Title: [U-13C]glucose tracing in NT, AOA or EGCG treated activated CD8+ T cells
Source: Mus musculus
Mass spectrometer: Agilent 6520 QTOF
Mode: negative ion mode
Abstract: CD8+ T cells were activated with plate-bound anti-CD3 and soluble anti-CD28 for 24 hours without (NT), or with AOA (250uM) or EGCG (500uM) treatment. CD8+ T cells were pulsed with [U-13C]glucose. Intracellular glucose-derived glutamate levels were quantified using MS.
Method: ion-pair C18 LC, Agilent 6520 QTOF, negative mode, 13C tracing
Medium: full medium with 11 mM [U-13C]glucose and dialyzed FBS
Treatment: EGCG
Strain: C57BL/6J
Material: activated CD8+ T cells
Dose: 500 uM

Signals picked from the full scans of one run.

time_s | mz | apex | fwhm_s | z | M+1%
148 | 367.004 | 1.4e3 | 15 | - | -
148 | 294.998 | 1.3e3 | 3 | - | -
148 | 363.005 | 1.3e3 | 9 | - | -
149 | 440.998 | 1.4e3 | 6 | - | -
149 | 207.001 | 1.2e3 | 6 | - | -
149 | 300.998 | 1.6e3 | 3 | - | -
149 | 228.995 | 1.4e3 | 4 | - | -
149 | 369.007 | 1.2e3 | 2 | - | -
149 | 351.002 | 1.6e3 | 18 | - | -
149 | 268.999 | 1.7e3 | 3 | - | -
149 | 197.807 | 1.2e3 | 16 | - | -
149 | 451.009 | 1.2e3 | 23 | - | -
149 | 441.004 | 1.1e3 | 20 | - | -
149 | 127.002 | 1.1e3 | 15 | - | -
150 | 180.987 | 1.4e3 | 2 | - | -
150 | 344.995 | 1.4e3 | 4 | - | -
150 | 469.013 | 1.3e3 | 9 | - | -
150 | 305.009 | 1.5e3 | 3 | - | -
150 | 299.000 | 1.4e3 | 10 | - | -
150 | 159.008 | 1.2e3 | 4 | - | -
150 | 437.006 | 1.4e3 | 2 | - | -
150 | 168.998 | 1.2e3 | 9 | - | -
150 | 431.007 | 1.2e3 | 3 | - | -
151 | 276.995 | 2.5e3 | 32 | - | -
151 | 294.995 | 1.3e3 | 2 | - | -
151 | 413.009 | 1.1e3 | 2 | - | -
151 | 361.001 | 1.6e3 | 2 | - | -
151 | 238.996 | 1.4e3 | 3 | - | -
151 | 457.003 | 1.2e3 | 3 | - | -
151 | 226.991 | 3.5e3 | 2 | - | -
151 | 244.993 | 2.9e3 | 11 | - | -
151 | 394.996 | 1.4e3 | 2 | - | -
151 | 287.005 | 1.3e3 | 2 | - | -
151 | 389.004 | 1.3e3 | 6 | - | -
152 | 373.004 | 2.2e3 | 30 | - | -
152 | 249.976 | 1.2e3 | 11 | - | -
152 | 333.002 | 1.4e3 | 3 | - | -
152 | 206.999 | 1.1e3 | 2 | - | -
152 | 487.014 | 1.1e3 | 3 | - | -
152 | 375.001 | 1.7e3 | 19 | - | -
152 | 335.001 | 1.5e3 | 17 | - | -
152 | 326.999 | 1.4e3 | 6 | - | -
152 | 291.005 | 2.5e3 | 20 | - | -
152 | 228.999 | 1.4e3 | 2 | - | -
152 | 129.021 | 1.4e3 | 4 | - | -
152 | 127.003 | 1.2e3 | 8 | - | -
152 | 397.003 | 1.2e3 | 11 | - | -
153 | 319.003 | 1.7e3 | 1 | - | -
153 | 401.009 | 1.3e3 | 4 | - | -
153 | 384.999 | 1.2e3 | 3 | - | -
153 | 305.007 | 1.5e3 | 2 | - | -
153 | 284.998 | 1.3e3 | 5 | - | -
153 | 118.993 | 1.2e3 | 8 | - | -
153 | 292.996 | 1.2e3 | 14 | - | -
153 | 180.989 | 1.8e3 | 18 | - | -
153 | 162.994 | 1.3e3 | 8 | - | -
153 | 409.003 | 1.3e3 | 8 | - | -
153 | 285.002 | 1.2e3 | 3 | - | -
153 | 317.001 | 1.3e3 | 2 | - | -
153 | 425.005 | 1.1e3 | 20 | - | -
154 | 413.004 | 1.2e3 | 6 | - | -
154 | 260.996 | 1.1e3 | 7 | - | -
154 | 333.005 | 1.6e3 | 16 | - | -
154 | 252.995 | 1.3e3 | 2 | - | -
154 | 192.996 | 1.3e3 | 5 | - | -
154 | 344.997 | 1.3e3 | 3 | - | -
154 | 449.009 | 1.2e3 | 7 | - | -
154 | 301.000 | 1.7e3 | 7 | - | -
154 | 349.000 | 1.3e3 | 7 | - | -
154 | 388.998 | 1.3e3 | 2 | - | -
155 | 355.012 | 2.0e3 | 11 | - | -
155 | 168.995 | 1.5e3 | 14 | - | -
155 | 328.997 | 1.4e3 | 8 | - | -
155 | 238.998 | 1.3e3 | 2 | - | -
155 | 371.003 | 1.3e3 | 4 | - | -
155 | 182.990 | 4.2e3 | 77 | - | -
155 | 256.998 | 1.6e3 | 17 | - | -
155 | 287.000 | 1.4e3 | 5 | - | -
155 | 437.013 | 1.4e3 | 3 | - | -
155 | 387.009 | 1.4e3 | 8 | - | -
155 | 407.004 | 1.2e3 | 4 | - | -
155 | 218.991 | 2.0e3 | 17 | - | -
155 | 223.008 | 1.6e3 | 17 | - | -
155 | 230.995 | 1.5e3 | 11 | - | -
155 | 327.003 | 1.5e3 | 1 | - | -
155 | 453.004 | 1.2e3 | 13 | - | -
155 | 457.005 | 1.1e3 | 10 | - | -
155 | 308.999 | 2.5e3 | 27 | - | -
155 | 294.994 | 1.6e3 | 7 | - | -
155 | 238.995 | 1.3e3 | 6 | - | -
155 | 236.995 | 1.3e3 | 8 | - | -
156 | 405.008 | 1.7e3 | 16 | - | -
156 | 162.995 | 1.6e3 | 2 | - | -
156 | 191.006 | 1.3e3 | 9 | - | -
156 | 315.006 | 1.3e3 | 12 | - | -
156 | 267.000 | 1.3e3 | 11 | - | -
156 | 280.998 | 1.8e3 | 4 | - | -
156 | 337.006 | 1.6e3 | 7 | - | -
156 | 317.006 | 1.5e3 | 6 | - | -
156 | 431.004 | 1.2e3 | 10 | - | -
156 | 411.003 | 1.2e3 | 9 | - | -
156 | 244.991 | 2.8e3 | 11 | - | -
156 | 357.000 | 1.8e3 | 10 | - | -
156 | 381.000 | 1.4e3 | 8 | - | -
156 | 369.001 | 1.4e3 | 13 | - | -
156 | 252.999 | 1.2e3 | 2 | - | -
156 | 226.993 | 4.5e3 | 35 | - | -
156 | 325.001 | 1.9e3 | 25 | - | -
156 | 307.001 | 1.9e3 | 29 | - | -
156 | 289.004 | 1.7e3 | 18 | - | -
156 | 385.003 | 1.2e3 | 4 | - | -
156 | 249.977 | 1.1e3 | 2 | - | -
157 | 224.998 | 1.4e3 | 14 | - | -
157 | 230.994 | 1.4e3 | 3 | - | -
157 | 168.998 | 1.4e3 | 7 | - | -
157 | 59.014 | 1.4e3 | 14 | - | -
157 | 177.000 | 2.8e3 | 15 | - | -
157 | 371.006 | 1.3e3 | 9 | - | -
157 | 317.000 | 1.3e3 | 3 | - | -
157 | 149.026 | 2.5e3 | 27 | - | -
157 | 423.003 | 1.5e3 | 23 | - | -
158 | 246.997 | 2.0e3 | 27 | - | -
158 | 363.005 | 1.2e3 | 9 | - | -
158 | 367.000 | 1.2e3 | 2 | - | -
158 | 351.003 | 1.6e3 | 7 | - | -
158 | 231.000 | 1.3e3 | 3 | - | -
158 | 395.002 | 1.4e3 | 19 | - | -
158 | 441.002 | 1.3e3 | 4 | - | -
158 | 439.005 | 1.3e3 | 10 | - | -
158 | 451.009 | 1.3e3 | 5 | - | -
158 | 236.995 | 1.1e3 | 2 | - | -
159 | 103.003 | 2.7e3 | 14 | - | -
159 | 280.999 | 1.7e3 | 2 | - | -
159 | 409.003 | 1.2e3 | 5 | - | -
159 | 103.030 | 1.5e3 | 34 | - | -
159 | 129.032 | 1.7e3 | 3 | - | -
159 | 419.011 | 1.2e3 | 2 | - | -
159 | 150.997 | 1.4e3 | 19 | - | -
159 | 349.005 | 1.2e3 | 4 | - | -
160 | 301.005 | 1.5e3 | 2 | - | -
160 | 389.005 | 1.3e3 | 6 | - | -
160 | 403.006 | 1.3e3 | 14 | - | -
160 | 433.010 | 1.3e3 | 11 | - | -
160 | 419.004 | 1.3e3 | 2 | - | -
161 | 291.005 | 2.3e3 | 12 | - | -
161 | 331.001 | 1.5e3 | 2 | - | -
161 | 280.995 | 1.6e3 | 4 | - | -
161 | 220.997 | 1.1e3 | 3 | - | -
161 | 321.004 | 1.8e3 | 16 | - | -
161 | 305.008 | 1.7e3 | 8 | - | -
161 | 313.003 | 1.6e3 | 17 | - | -
161 | 274.998 | 1.4e3 | 14 | - | -
161 | 337.011 | 1.3e3 | 2 | - | -
161 | 242.995 | 1.1e3 | 6 | - | -
161 | 326.998 | 1.5e3 | 10 | - | -
161 | 329.001 | 1.3e3 | 1 | - | -
161 | 311.003 | 1.2e3 | 4 | - | -
162 | 321.006 | 1.5e3 | 9 | - | -
162 | 337.004 | 1.5e3 | 3 | - | -
162 | 128.134 | 1.1e3 | 2 | - | -
162 | 350.999 | 1.5e3 | 3 | - | -
162 | 437.008 | 1.4e3 | 13 | - | -
162 | 439.008 | 1.2e3 | 4 | - | -
162 | 389.006 | 1.3e3 | 3 | - | -
162 | 349.004 | 1.3e3 | 5 | - | -
162 | 266.997 | 1.2e3 | 3 | - | -
162 | 192.994 | 1.2e3 | 4 | - | -
162 | 421.008 | 1.3e3 | 6 | - | -
162 | 380.998 | 1.2e3 | 2 | - | -
163 | 457.007 | 1.2e3 | 13 | - | -
163 | 375.006 | 1.5e3 | 2 | - | -
163 | 397.004 | 1.2e3 | 10 | - | -
163 | 399.006 | 1.3e3 | 4 | - | -
163 | 267.000 | 1.1e3 | 3 | - | -
163 | 118.992 | 1.7e3 | 31 | - | -
164 | 360.998 | 1.9e3 | 22 | - | -
164 | 280.997 | 1.7e3 | 5 | - | -
164 | 329.001 | 1.6e3 | 3 | - | -
164 | 303.002 | 1.4e3 | 5 | - | -
164 | 411.001 | 1.3e3 | 5 | - | -
164 | 368.999 | 1.3e3 | 2 | - | -
164 | 278.992 | 1.6e3 | 14 | - | -
164 | 162.991 | 1.8e3 | 4 | - | -
164 | 283.004 | 1.6e3 | 19 | - | -
165 | 162.991 | 1.9e3 | 15 | - | -
165 | 337.010 | 1.7e3 | 9 | - | -
165 | 317.003 | 1.6e3 | 7 | - | -
165 | 252.999 | 1.5e3 | 7 | - | -
165 | 185.997 | 1.3e3 | 30 | - | -
165 | 238.997 | 1.3e3 | 5 | - | -
165 | 330.996 | 1.6e3 | 13 | - | -
165 | 383.009 | 1.3e3 | 8 | - | -
165 | 388.999 | 1.2e3 | 4 | - | -
165 | 413.005 | 1.3e3 | 14 | - | -
165 | 242.992 | 1.2e3 | 2 | - | -
166 | 236.993 | 1.5e3 | 2 | - | -
166 | 268.994 | 1.9e3 | 7 | - | -
166 | 234.994 | 1.5e3 | 15 | - | -
166 | 371.009 | 1.2e3 | 5 | - | -
166 | 327.001 | 1.2e3 | 3 | - | -
167 | 437.010 | 1.4e3 | 8 | 1 | 24
167 | 262.995 | 1.3e3 | 2 | - | -
167 | 377.003 | 1.2e3 | 7 | - | -
167 | 467.008 | 1.2e3 | 26 | - | -
167 | 425.008 | 1.2e3 | 2 | - | -
167 | 257.074 | 1.2e3 | 4 | - | -
167 | 170.994 | 1.2e3 | 7 | - | -
167 | 345.000 | 1.5e3 | 15 | - | -
167 | 401.004 | 1.4e3 | 6 | - | -
167 | 357.003 | 1.9e3 | 4 | - | -
167 | 294.999 | 1.6e3 | 8 | - | -
167 | 367.004 | 1.2e3 | 5 | - | -
167 | 443.006 | 1.2e3 | 6 | - | -
168 | 397.007 | 1.2e3 | 3 | - | -
168 | 146.017 | 1.6e3 | 23 | - | -
168 | 441.001 | 1.2e3 | 10 | - | -
168 | 313.007 | 1.2e3 | 3 | - | -
168 | 329.001 | 1.1e3 | 3 | - | -
168 | 319.000 | 1.8e3 | 17 | - | -
168 | 363.004 | 1.2e3 | 5 | - | -
169 | 305.009 | 1.6e3 | 4 | - | -
169 | 251.002 | 1.3e3 | 5 | - | -
169 | 114.993 | 2.1e3 | 27 | - | -
169 | 405.004 | 1.4e3 | 3 | - | -
169 | 439.004 | 1.3e3 | 5 | - | -
169 | 280.998 | 1.7e3 | 2 | - | -
169 | 249.976 | 1.3e3 | 5 | - | -
169 | 403.011 | 1.2e3 | 3 | - | -
169 | 299.001 | 1.4e3 | 14 | - | -
170 | 375.003 | 1.8e3 | 7 | - | -
170 | 345.000 | 1.4e3 | 4 | - | -
170 | 383.006 | 1.2e3 | 3 | - | -
170 | 407.006 | 1.2e3 | 2 | - | -
170 | 212.998 | 1.2e3 | 6 | - | -
170 | 358.999 | 1.8e3 | 41 | - | -
170 | 228.996 | 1.3e3 | 17 | - | -
170 | 289.008 | 1.2e3 | 1 | - | -
170 | 328.996 | 1.6e3 | 9 | - | -
170 | 262.999 | 1.4e3 | 3 | - | -
170 | 234.992 | 1.3e3 | 3 | - | -
171 | 351.001 | 1.9e3 | 8 | - | -
171 | 356.997 | 1.8e3 | 4 | - | -
171 | 103.003 | 1.5e3 | 17 | - | -
171 | 114.995 | 1.7e3 | 1 | - | -
171 | 421.012 | 1.2e3 | 2 | - | -
171 | 149.029 | 2.9e3 | 23 | - | -
171 | 244.992 | 2.9e3 | 14 | - | -
171 | 230.996 | 1.7e3 | 14 | - | -
171 | 223.006 | 1.5e3 | 5 | - | -
171 | 317.009 | 1.4e3 | 1 | - | -
171 | 347.002 | 1.2e3 | 3 | - | -
172 | 281.001 | 1.7e3 | 3 | - | -
172 | 330.999 | 1.6e3 | 7 | - | -
172 | 413.009 | 1.4e3 | 3 | - | -
172 | 303.006 | 1.3e3 | 2 | - | -
172 | 260.995 | 1.2e3 | 5 | - | -
172 | 148.025 | 2.7e3 | 50 | - | -
172 | 299.010 | 1.5e3 | 2 | - | -
172 | 268.996 | 2.2e3 | 11 | - | -
172 | 343.001 | 1.9e3 | 43 | - | -
172 | 274.997 | 1.5e3 | 8 | - | -
172 | 267.002 | 1.3e3 | 7 | - | -
172 | 101.023 | 3.7e3 | 53 | - | -
172 | 273.011 | 1.9e3 | 13 | - | -
172 | 192.997 | 1.4e3 | 8 | - | -
172 | 165.016 | 1.3e3 | 14 | - | -
172 | 394.998 | 1.4e3 | 8 | - | -
172 | 381.001 | 1.4e3 | 8 | - | -
173 | 102.027 | 1.8e3 | 47 | - | -
173 | 246.998 | 1.7e3 | 15 | - | -
173 | 423.007 | 1.5e3 | 2 | - | -
173 | 315.007 | 1.3e3 | 6 | - | -
173 | 467.007 | 1.2e3 | 5 | - | -
173 | 505.008 | 1.1e3 | 24 | - | -
173 | 323.007 | 2.3e3 | 4 | - | -
173 | 319.003 | 1.8e3 | 7 | - | -
173 | 457.002 | 1.2e3 | 5 | - | -
174 | 180.989 | 1.8e3 | 17 | - | -
174 | 146.017 | 1.6e3 | 16 | - | -
174 | 317.005 | 1.6e3 | 4 | - | -
174 | 289.008 | 1.6e3 | 3 | - | -
174 | 387.009 | 1.5e3 | 12 | - | -
174 | 346.998 | 1.4e3 | 4 | - | -
174 | 455.001 | 1.4e3 | 3 | - | -
174 | 236.998 | 1.3e3 | 4 | - | -
174 | 408.999 | 1.2e3 | 5 | - | -
174 | 207.002 | 1.1e3 | 15 | - | -
174 | 308.999 | 2.3e3 | 17 | - | -
174 | 355.006 | 2.3e3 | 3 | - | -
174 | 251.000 | 1.8e3 | 28 | - | -
174 | 413.003 | 1.7e3 | 3 | - | -
174 | 377.000 | 1.4e3 | 5 | - | -
174 | 411.003 | 1.4e3 | 12 | - | -
174 | 263.002 | 1.3e3 | 5 | - | -
174 | 471.008 | 1.3e3 | 18 | - | -
174 | 473.005 | 1.2e3 | 23 | - | -
174 | 371.001 | 1.2e3 | 3 | - | -
174 | 220.997 | 1.1e3 | 6 | - | -
174 | 264.008 | 1.7e3 | 7 | - | -
174 | 299.006 | 1.5e3 | 2 | - | -
174 | 345.002 | 1.4e3 | 2 | - | -
174 | 447.006 | 1.2e3 | 4 | - | -
174 | 421.007 | 1.5e3 | 10 | - | -
174 | 383.010 | 1.4e3 | 23 | - | -
174 | 311.002 | 1.4e3 | 7 | - | -
174 | 422.999 | 1.4e3 | 2 | 1 | 24
174 | 427.007 | 1.1e3 | 13 | - | -
175 | 343.004 | 2.0e3 | 2 | - | -
175 | 337.006 | 1.6e3 | 3 | - | -
175 | 315.002 | 1.4e3 | 5 | - | -
175 | 127.004 | 1.3e3 | 4 | - | -
175 | 351.005 | 1.8e3 | 2 | - | -
175 | 318.998 | 1.8e3 | 1 | - | -
175 | 280.998 | 1.8e3 | 13 | - | -
175 | 433.016 | 1.3e3 | 2 | - | -
175 | 241.008 | 2.3e3 | 2 | - | -
175 | 307.003 | 1.8e3 | 2 | - | -
175 | 287.000 | 1.6e3 | 4 | - | -
175 | 264.011 | 1.5e3 | 3 | - | -
175 | 395.004 | 1.4e3 | 4 | - | -
175 | 431.002 | 1.3e3 | 9 | - | -
176 | 162.992 | 1.9e3 | 10 | - | -
176 | 327.001 | 1.6e3 | 8 | - | -
176 | 295.009 | 1.5e3 | 3 | - | -
176 | 347.004 | 1.2e3 | 9 | - | -
176 | 164.010 | 1.2e3 | 14 | - | -
176 | 357.001 | 1.8e3 | 9 | - | -
176 | 278.988 | 1.6e3 | 5 | - | -
176 | 234.996 | 1.5e3 | 5 | - | -
176 | 413.009 | 1.2e3 | 2 | - | -
176 | 331.001 | 1.7e3 | 4 | - | -
176 | 405.002 | 1.6e3 | 2 | - | -
176 | 234.993 | 1.4e3 | 3 | - | -
176 | 236.994 | 1.2e3 | 2 | - | -
177 | 264.996 | 2.0e3 | 7 | - | -
177 | 295.002 | 1.8e3 | 2 | - | -
177 | 289.004 | 1.7e3 | 2 | - | -
177 | 260.997 | 1.1e3 | 4 | - | -
177 | 301.002 | 2.0e3 | 17 | - | -
177 | 437.011 | 1.6e3 | 6 | - | -
177 | 317.002 | 1.6e3 | 8 | - | -
177 | 371.007 | 1.2e3 | 6 | - | -
177 | 360.998 | 2.6e3 | 18 | - | -
177 | 319.002 | 1.9e3 | 2 | - | -
177 | 423.003 | 1.8e3 | 5 | - | -
177 | 264.008 | 1.6e3 | 8 | - | -
177 | 344.996 | 1.4e3 | 3 | - | -
177 | 413.004 | 1.3e3 | 2 | - | -
177 | 293.000 | 1.2e3 | 14 | - | -
177 | 170.993 | 1.1e3 | 6 | - | -
178 | 369.001 | 1.8e3 | 2 | - | -
178 | 378.999 | 1.8e3 | 40 | - | -
178 | 330.997 | 1.6e3 | 3 | - | -
178 | 451.011 | 1.5e3 | 8 | - | -
178 | 394.999 | 1.5e3 | 1 | - | -
178 | 313.002 | 1.4e3 | 8 | - | -
178 | 465.012 | 1.2e3 | 13 | - | -
178 | 249.976 | 1.1e3 | 24 | - | -
178 | 348.999 | 1.4e3 | 3 | - | -
178 | 168.995 | 1.2e3 | 9 | - | -
178 | 242.994 | 1.2e3 | 10 | - | -
179 | 409.004 | 1.2e3 | 6 | - | -
179 | 355.010 | 2.5e3 | 15 | 1 | 15
179 | 341.002 | 2.5e3 | 31 | - | -
179 | 429.005 | 1.1e3 | 1 | - | -
179 | 393.001 | 2.1e3 | 23 | - | -
179 | 251.000 | 2.0e3 | 15 | - | -
179 | 415.009 | 1.4e3 | 24 | - | -
179 | 443.007 | 1.2e3 | 1 | - | -
179 | 375.004 | 2.0e3 | 6 | - | -
179 | 269.000 | 2.0e3 | 3 | - | -
179 | 337.009 | 1.9e3 | 6 | - | -
179 | 425.002 | 1.2e3 | 1 | - | -
180 | 358.997 | 2.0e3 | 2 | - | -
180 | 236.994 | 1.5e3 | 1 | - | -
180 | 150.998 | 1.5e3 | 29 | - | -
180 | 440.999 | 1.4e3 | 3 | - | -
180 | 377.005 | 1.3e3 | 6 | - | -
180 | 371.003 | 1.3e3 | 3 | - | -
180 | 453.004 | 1.1e3 | 4 | - | -
180 | 419.010 | 1.8e3 | 14 | - | -
180 | 313.004 | 1.5e3 | 2 | - | -
180 | 363.006 | 1.4e3 | 14 | - | -
180 | 331.002 | 1.5e3 | 3 | - | -
180 | 469.010 | 1.3e3 | 19 | - | -
181 | 262.998 | 1.8e3 | 5 | - | -
181 | 202.998 | 1.2e3 | 9 | - | -
181 | 256.997 | 1.8e3 | 21 | - | -
181 | 305.011 | 1.8e3 | 5 | - | -
181 | 278.992 | 1.7e3 | 6 | - | -
181 | 387.010 | 1.7e3 | 8 | - | -
181 | 328.999 | 1.7e3 | 7 | - | -
181 | 410.999 | 1.5e3 | 6 | - | -
181 | 359.001 | 1.9e3 | 2 | - | -
181 | 231.001 | 1.4e3 | 1 | - | -
181 | 397.001 | 1.4e3 | 10 | - | -
181 | 447.008 | 1.2e3 | 2 | - | -
182 | 337.006 | 1.8e3 | 1 | - | -
182 | 367.004 | 1.8e3 | 18 | - | -
182 | 378.998 | 1.7e3 | 11 | - | -
